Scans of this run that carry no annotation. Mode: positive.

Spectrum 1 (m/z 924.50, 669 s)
strong (>30%): 919.4931 922.4835 912.5330 914.9220 917.4840 922.6114 919.2172 905.4658 913.5486 901.2322 918.4138 914.3939 905.3689 912.9915 905.5468 907.1852 907.2934 915.4268 918.4810 909.6728 922.7487 910.3927

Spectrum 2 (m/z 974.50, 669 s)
strong (>30%): 971.5520 961.8109 961.5411 964.9720 965.1351 968.3785 964.8075 957.3517 974.4969 955.3997 964.2237 968.9802 971.9259 960.4386 959.4520 958.4984 965.5706 961.4089 965.6713 965.4344 969.3895 966.0984

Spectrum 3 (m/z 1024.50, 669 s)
strong (>30%): 1005.5743 1013.4822 1006.5222 1021.5311 1004.8190 1021.1209 1016.8232 1008.0402 1022.1234 1010.3446 1010.5331 1012.5321 1013.6121 1005.8623 1004.0939 1001.3094 1016.6116 1009.8852 1012.4301 1006.0170 1021.6129 1016.2834

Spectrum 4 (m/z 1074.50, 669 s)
strong (>30%): 1056.5438 1066.5930 1052.5149 1056.2721 1065.5485 1067.8226 1063.9050 1052.2401 1057.3103 1068.5071 1068.9957 1061.0372 1052.7712 1059.5034 1067.5721 1065.6136 1051.8048 1054.8429 1050.8673 1065.3127 1062.2247 1068.3604

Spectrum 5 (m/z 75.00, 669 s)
strong (>30%): 59.0482
medium (5-30%): 61.0361 53.0011 60.0438 65.0382 72.0768 56.0500 69.0424 70.0444 58.0648 51.0227 55.0521
weak (<5%): 57.0361 53.0395 73.0618 60.0778

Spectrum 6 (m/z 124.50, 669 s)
strong (>30%): 58.0654 118.0868 59.0489 65.0382 59.0733 91.0547
medium (5-30%): 119.0924 77.0383 70.0654 73.0650 121.0331 67.0538 55.0537 109.0089 69.0692 117.0589 114.0908 84.0442 84.0827 92.0458 88.0778 72.0799

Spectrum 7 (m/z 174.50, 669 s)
strong (>30%): 130.0668 149.0235 170.0956 162.1121 143.0792 120.0789 163.1284
medium (5-30%): 147.0458 91.0575 147.1165 81.0714 157.0902 133.0640 151.0253 155.1018 163.0405 136.0769 70.0646 103.0529 67.0555 117.0576 151.1084

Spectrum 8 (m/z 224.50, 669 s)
strong (>30%): 149.0226 205.1579 212.1647 194.1556 93.0686 165.0538 203.0622 149.1308
medium (5-30%): 69.0692 146.0638 143.0632 219.1783 159.0688 191.1451 217.1092 119.0845 166.1567 109.0991 133.0992 209.1134 111.1186 139.0771

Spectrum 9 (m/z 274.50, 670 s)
strong (>30%): 149.0237
medium (5-30%): 150.0251 121.0296 85.0293 201.0517
weak (<5%): 57.0706 205.0848 253.1452 119.0853 161.0983 229.1413 261.1259 112.8958 115.0543 202.0524 171.0382 95.0859 81.0734 252.1588 114.8915 193.0930 171.0826

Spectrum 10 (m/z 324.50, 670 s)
strong (>30%): 310.2007 315.1328 215.1208
medium (5-30%): 85.0293 311.2053 251.1221 312.2142 287.1397 321.1315 112.8956 313.1443 301.1364 255.1155 243.1201 283.1090 307.1231 300.2261 111.1195 316.1315 219.1837 251.0632 207.0286

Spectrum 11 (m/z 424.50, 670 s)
strong (>30%): 385.1953 207.0324 221.0844 295.1045 417.2932 414.2971 414.1892 401.1708 386.1955 415.2442 296.1027 412.2888 112.8962 405.2362 409.1913 403.2053 281.0511 402.1747 400.2065 133.0863 363.2232
medium (5-30%): 415.1464

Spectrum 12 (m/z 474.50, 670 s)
strong (>30%): 445.1245 314.1762 472.2441 429.0911 341.0189 229.0834 446.1215 281.0537 342.0188 369.1226 221.0849 147.0643 295.1073 430.0890 459.2766
medium (5-30%): 275.1661 453.2016 207.0343 315.1788 459.1755 296.1165 462.1423

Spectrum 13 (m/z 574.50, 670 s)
strong (>30%): 567.1888 551.2180 557.3315 567.3112 559.3102 375.1807 345.1934 547.3265 570.2841 133.0883 301.1692 564.3750 561.4844 470.2820 569.3563 112.8982 559.4825 553.3427 551.3146 399.2343 566.2988 563.4258

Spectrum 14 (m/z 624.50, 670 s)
strong (>30%): 619.4865 610.1828 355.0691 611.1810 612.1811 613.1899
medium (5-30%): 617.4806 620.4908 414.2975 618.4774 615.4249 608.3910 613.3386 356.0716 601.4730 607.4308 339.2494 609.4017 357.0693 609.3053 432.3166 281.0496

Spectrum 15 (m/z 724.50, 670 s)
strong (>30%): 708.4068 713.3578 701.3718 719.2300 706.2816 714.3340 719.3686 702.3826 711.3818 721.3660 702.1817
medium (5-30%): 717.3586 715.3506 714.8871 713.2267 701.2495 716.4220 324.1560 687.1914 514.2814 703.3040 722.4451

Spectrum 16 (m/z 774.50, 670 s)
strong (>30%): 758.2173 759.2233 761.2979 772.2218 760.2139 754.4736 757.3806 761.4140 756.4541 766.4804 760.8923 770.3363 415.0482 601.7573 769.4273 762.5211 758.3464 503.1059 760.5905 753.3560
medium (5-30%): 771.4002 769.5115

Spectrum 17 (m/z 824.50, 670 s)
strong (>30%): 805.3793 807.5632 809.3271 820.4829 819.4291 817.2638 814.4939 807.3705 804.0247 811.4458 810.5139 804.4215 802.4380 808.8284 815.3889 817.4313 803.3864 818.4011 819.3245 817.6688 816.5264 820.5233

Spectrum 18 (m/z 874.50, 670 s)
strong (>30%): 860.5342 865.5481 856.1893 850.4398 853.5075 861.4390 874.5046 868.3080 862.4619 855.6138 866.3668 853.8591 852.4963 851.0965 859.4389 860.6193 859.9856 852.8360 850.8411 851.5346 851.9289 646.4324

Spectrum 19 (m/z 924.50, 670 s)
strong (>30%): 921.5025 906.2681 903.4442 905.4979 919.4915 904.1080 907.5002 912.5692 910.3367 897.5615 914.2984 901.3803 908.2235 917.5523 906.4814 917.2105 904.4492 868.1467 909.2723 917.7048 911.2649 909.9353

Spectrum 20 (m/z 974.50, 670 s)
strong (>30%): 963.3524 968.2078 963.5052 961.5463 965.0373 965.4550 957.5079 964.9545 972.8091 960.6514 971.5521 957.3854 959.4174 964.5349 969.3876 965.7048 958.2254 944.0343 964.0894 968.4530 965.9750 964.8730

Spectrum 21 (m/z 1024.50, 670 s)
strong (>30%): 1021.5137 1020.4824 1002.2058 1016.5897 1021.5592 1001.7918 1015.0256 1017.9750 1015.6223 1006.6212 1010.5752 1019.2833 1019.7343 1004.8799 1010.9190 972.9506 1022.5116 1006.4552 1015.2177 1013.7981 1004.7244 1015.5242

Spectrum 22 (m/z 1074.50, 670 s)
strong (>30%): 1067.5499 1066.5269 1052.9608 1051.5242 1057.5184 1062.4957 1051.6724 1055.5120 1043.2096 1065.5367 1060.6742 1050.5424 1054.3162 1052.4980 1052.5972 1071.8911 1061.4807 1068.3240 1059.6562 1053.7401 1065.7153 1060.4717

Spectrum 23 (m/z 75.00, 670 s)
strong (>30%): 59.0499
medium (5-30%): 61.0391 70.0642 60.0502 53.0035 61.0267 60.0811 69.0447
weak (<5%): 73.0556 72.0799 65.0384 53.0405 70.0089

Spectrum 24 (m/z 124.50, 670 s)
strong (>30%): 118.0850 58.0650 59.0482 65.0380
medium (5-30%): 72.0799 91.0563 121.0259 114.0751 122.0949 70.0649 92.0495 73.0650 77.0373 107.0660 119.0763 55.0542 106.0655 115.0576 56.0495 59.0742 84.0432 84.0821

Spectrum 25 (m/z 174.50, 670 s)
strong (>30%): 130.0661 149.0242 81.0705
medium (5-30%): 162.1144 93.0692 120.0815 77.0388 141.0841 123.1209 103.0529 170.1025 163.0395 84.9610 151.1196 133.1040 161.0926 171.1040 133.0670 166.0748 116.0659 112.8967 91.0563

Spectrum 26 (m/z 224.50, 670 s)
strong (>30%): 149.0237 205.1569 212.1634 194.1544 220.1811 159.0675 166.1597 93.0687
medium (5-30%): 129.0684 165.0582 195.1390 206.1593 203.0597 149.1320 217.1045 73.0634 79.0518 133.0982 167.1403 222.1485 147.1143 211.1494

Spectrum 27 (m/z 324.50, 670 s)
strong (>30%): 315.1341 310.2051 215.1200 85.0295 312.2217
medium (5-30%): 255.1173 311.2085 251.1389 301.1363 307.2399 305.1669 201.0505 229.1051 316.1372 321.1501 133.0912 180.1045 228.1235 269.1316 297.1228 241.1521 147.0833

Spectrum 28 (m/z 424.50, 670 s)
strong (>30%): 409.1872 385.1982 415.2568 221.0849 295.1066 414.3156 407.1735 207.0336 405.2370 413.1257 403.1693 417.1569 281.0551 413.2913 421.2627 300.1065 411.2707 412.2960 416.2647 412.2066
medium (5-30%): 401.1723 297.1042

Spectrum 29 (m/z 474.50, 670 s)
strong (>30%): 314.1768 472.2445 341.0160 229.0856 445.1248 429.0880 221.0844 315.1806 459.1724 471.2770
medium (5-30%): 453.2073 302.1732 370.1225 342.0185 465.3286 431.0899 467.1896 343.0136 430.0912 281.0522 464.2317 447.1247

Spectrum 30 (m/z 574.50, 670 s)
strong (>30%): 567.1862 551.2203 564.3589 566.2921 563.4241 391.1553 375.1768 547.3238 559.4717 561.4910 570.3033 561.3812 567.2987 568.1886 569.3099
medium (5-30%): 553.3390 555.2676 563.2153 553.2357 391.3642 570.1984 562.3438

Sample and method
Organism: Homo sapiens
Acquired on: TripleTOF 5600+
Clinical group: NASH without carcinoma
Material: serum
Method: SWATH positive mode
Study: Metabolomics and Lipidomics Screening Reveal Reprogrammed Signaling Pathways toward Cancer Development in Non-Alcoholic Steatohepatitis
